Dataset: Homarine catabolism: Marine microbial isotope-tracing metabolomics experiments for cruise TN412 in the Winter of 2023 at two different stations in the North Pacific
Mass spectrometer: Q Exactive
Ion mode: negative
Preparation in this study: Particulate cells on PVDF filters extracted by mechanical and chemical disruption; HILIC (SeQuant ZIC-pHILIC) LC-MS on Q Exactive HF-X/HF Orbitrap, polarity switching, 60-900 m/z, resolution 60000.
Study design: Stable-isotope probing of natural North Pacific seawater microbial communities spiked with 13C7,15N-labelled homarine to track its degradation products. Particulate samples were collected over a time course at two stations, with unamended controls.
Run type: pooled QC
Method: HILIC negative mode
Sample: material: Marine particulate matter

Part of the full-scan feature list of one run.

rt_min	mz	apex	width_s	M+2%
16.12	111.055	3.6e5	30	-
16.12	97.040	3.1e5	26	-
16.12	125.035	2.9e5	28	-
16.12	67.029	2.8e5	32	-
16.12	84.019	1.8e5	30	-
16.12	113.035	1.7e5	31	-
16.12	150.030	1.6e5	28	-
16.12	152.046	1.6e5	17	-
16.12	104.024	1.6e5	16	-
16.12	117.020	1.5e5	10	-
16.12	96.008	1.4e5	31	-
16.12	98.035	1.4e5	28	-
16.12	135.030	1.4e5	29	-
16.12	79.029	1.4e5	28	-
16.12	114.019	1.3e5	38	-
16.12	164.082	1.0e5	32	-
16.12	92.032	1.0e5	40	-
16.12	108.039	9.9e4	17	-
16.12	110.024	9.1e4	28	-
16.12	112.039	8.8e4	32	-
16.12	80.916	8.8e4	35	-
16.12	119.048	6.5e4	18	-
16.12	96.044	6.1e4	28	-
16.12	94.913	5.7e4	28	-
16.12	182.056	4.6e4	12	-
16.13	189.078	3.1e5	29	-
16.13	116.024	3.0e5	29	-
16.13	98.024	2.9e5	31	-
16.13	137.035	2.3e5	23	-
16.13	135.055	2.0e5	29	-
16.13	165.078	1.4e5	19	-
16.13	160.062	1.2e5	28	-
16.13	158.046	1.1e5	16	-
16.13	200.094	1.0e5	33	-
16.13	159.030	8.8e4	30	-
16.13	61.027	7.6e4	11	-
16.13	100.003	7.3e4	36	-
16.13	146.046	6.6e4	15	-
16.13	243.100	6.5e4	16	-
16.13	182.047	6.1e4	9	-
16.13	207.088	4.9e4	19	-
16.15	174.067	1.4e5	30	-
16.15	179.057	1.0e5	26	-
16.15	149.054	7.1e4	30	-
16.15	148.062	6.9e4	25	-
16.15	237.124	6.5e4	31	-
16.15	176.057	6.4e4	20	-
16.15	190.062	5.6e4	23	-
16.15	92.013	5.5e4	4	-
16.15	240.089	4.8e4	18	-
16.16	107.024	4.7e5	9	-
16.16	89.013	2.8e5	29	-
16.16	133.040	2.8e5	16	-
16.16	146.071	2.6e5	26	-
16.16	96.056	2.4e5	32	-
16.16	108.056	2.2e5	26	-
16.16	198.078	2.1e5	34	-
16.16	110.043	1.6e5	31	-
16.16	184.062	1.4e5	27	-
16.16	147.030	1.4e5	12	-
16.16	138.030	1.3e5	21	-
16.16	174.078	1.2e5	16	-
16.16	180.077	1.1e5	5	-
16.16	172.051	9.2e4	9	-
16.16	143.035	9.2e4	18	-
16.16	98.966	8.4e4	9	-
16.16	200.057	8.4e4	30	-
16.16	147.056	8.3e4	17	-
16.16	132.019	8.0e4	23	-
16.16	95.060	7.9e4	22	-
16.16	89.023	7.0e4	56	-
16.16	172.070	6.9e4	17	-
16.16	154.061	6.7e4	25	-
16.16	185.046	6.5e4	24	-
16.16	178.073	6.1e4	22	-
16.16	108.044	5.9e4	43	-
16.16	162.030	5.8e4	30	-
16.16	223.074	5.3e4	9	-
16.16	224.094	5.3e4	12	-
16.16	218.068	5.3e4	27	-
16.16	141.066	5.2e4	16	-
16.16	255.100	5.1e4	21	-
16.16	203.057	4.8e4	28	-
16.16	108.032	4.8e4	30	-
16.16	149.083	4.8e4	25	-
16.16	160.070	4.5e4	14	-
16.16	132.039	4.5e4	18	-
16.18	139.050	1.3e5	24	-
16.18	107.037	1.1e5	9	-
16.18	164.057	6.8e4	8	-
16.18	103.029	5.9e4	31	-
16.18	170.047	5.0e4	26	-
16.18	158.055	4.8e4	6	-
16.21	123.067	5.9e4	20	-
16.21	66.017	5.4e4	22	-
16.21	88.003	4.6e4	35	-
16.23	188.094	5.4e4	47	-
16.26	71.013	6.7e4	62	-
16.26	229.084	5.5e4	25	-
16.26	102.055	5.0e4	38	-
16.27	120.019	1.6e5	30	-
16.27	117.020	1.5e5	9	-
16.27	210.078	1.2e5	26	-
16.27	84.008	1.0e5	30	-
16.27	204.089	9.1e4	31	-
16.27	118.004	7.6e4	11	-
16.29	69.008	3.1e5	30	-
16.29	99.019	2.8e5	30	-
16.29	76.003	1.9e5	23	-
16.29	73.016	1.8e5	27	-
16.29	115.014	7.0e4	32	-
16.29	121.059	6.6e4	35	-
16.29	165.041	5.9e4	36	-
16.29	122.054	4.8e4	8	-
16.29	187.073	4.7e4	26	-
16.31	61.027	7.9e4	18	-
16.31	85.003	4.7e4	15	-
16.32	61.001	4.0e5	28	-
16.32	92.049	1.6e5	63	-
16.32	115.029	1.2e5	10	-
16.32	199.062	8.0e4	22	-
16.32	237.871	7.2e4	9	-
16.32	85.040	6.9e4	29	-
16.32	137.054	6.8e4	39	-
16.32	237.089	6.6e4	8	-
16.32	211.074	6.1e4	30	-
16.32	145.040	5.9e4	5	-
16.32	119.048	5.6e4	8	-
16.32	238.870	5.2e4	14	-
16.32	212.133	5.2e4	31	-
16.32	122.024	4.9e4	20	-
16.32	215.069	4.8e4	16	-
16.32	226.074	4.7e4	7	-
16.32	125.071	4.5e4	29	-
16.34	210.059	2.0e5	13	-
16.34	112.998	9.4e4	6	-
16.34	68.024	6.8e4	8	-
16.34	61.005	5.8e4	15	-
16.34	177.041	5.5e4	35	-
16.34	153.066	4.9e4	8	-
16.34	117.091	4.7e4	49	-
16.35	121.029	1.1e5	37	-
16.35	198.956	7.9e4	12	-
16.35	240.871	7.2e4	20	-
16.35	98.966	7.2e4	12	-
16.35	242.904	5.2e4	32	-
16.35	162.893	5.0e4	8	-
16.35	157.011	4.6e4	22	-
16.35	92.013	4.5e4	7	-
16.37	61.017	2.6e5	10	-
16.38	93.033	4.3e5	130	-
16.38	215.094	5.2e4	32	-
16.38	220.084	4.5e4	26	-
16.40	117.019	8.1e4	7	-
16.40	93.019	6.8e4	13	-
16.40	141.030	6.2e4	27	-
16.40	239.105	6.1e4	28	-
16.40	141.066	5.2e4	7	-
16.40	115.050	5.2e4	6	-
16.40	255.100	4.8e4	10	-
16.41	96.019	5.8e4	28	-
16.43	61.036	7.6e4	21	-
16.43	283.638	4.9e4	235	-
16.46	151.039	5.8e4	31	-
16.48	117.019	5.8e4	9	-
16.48	265.910	4.5e4	12	-
16.52	215.010	5.3e4	51	-
16.54	132.039	6.1e4	6	-
16.54	218.068	5.2e4	17	-
16.54	199.170	4.7e4	11	-
16.54	82.960	4.5e4	9	-
16.56	61.001	3.2e5	8	-
16.59	256.911	7.8e4	14	-
16.60	236.915	5.1e4	15	-
16.64	166.054	1.9e5	84	-
16.65	171.138	5.5e4	21	-
16.67	61.027	7.8e4	25	-
16.67	95.979	6.8e4	184	-
16.67	211.074	6.6e4	15	-
16.67	241.084	6.4e4	18	-
16.67	215.094	5.5e4	28	-
16.67	61.004	5.4e4	7	-
16.67	170.047	5.1e4	14	-
16.67	152.082	4.4e4	31	-
16.68	114.933	6.3e4	59	-
16.70	265.910	4.9e4	16	-
16.72	85.003	4.9e4	14	-
16.73	61.002	7.4e4	12	-
16.73	164.057	6.4e4	19	-
16.73	99.055	5.3e4	19	-
16.75	237.089	4.9e4	12	-
16.78	107.037	8.9e4	28	-
16.78	206.068	4.9e4	20	-
16.78	286.889	4.4e4	10	-
16.79	197.083	4.9e4	10	-
16.81	61.004	5.2e4	13	-
16.83	180.958	2.1e5	184	-
16.83	346.878	6.6e4	14	-
16.83	158.055	4.7e4	36	-
16.83	203.929	4.5e4	34	-
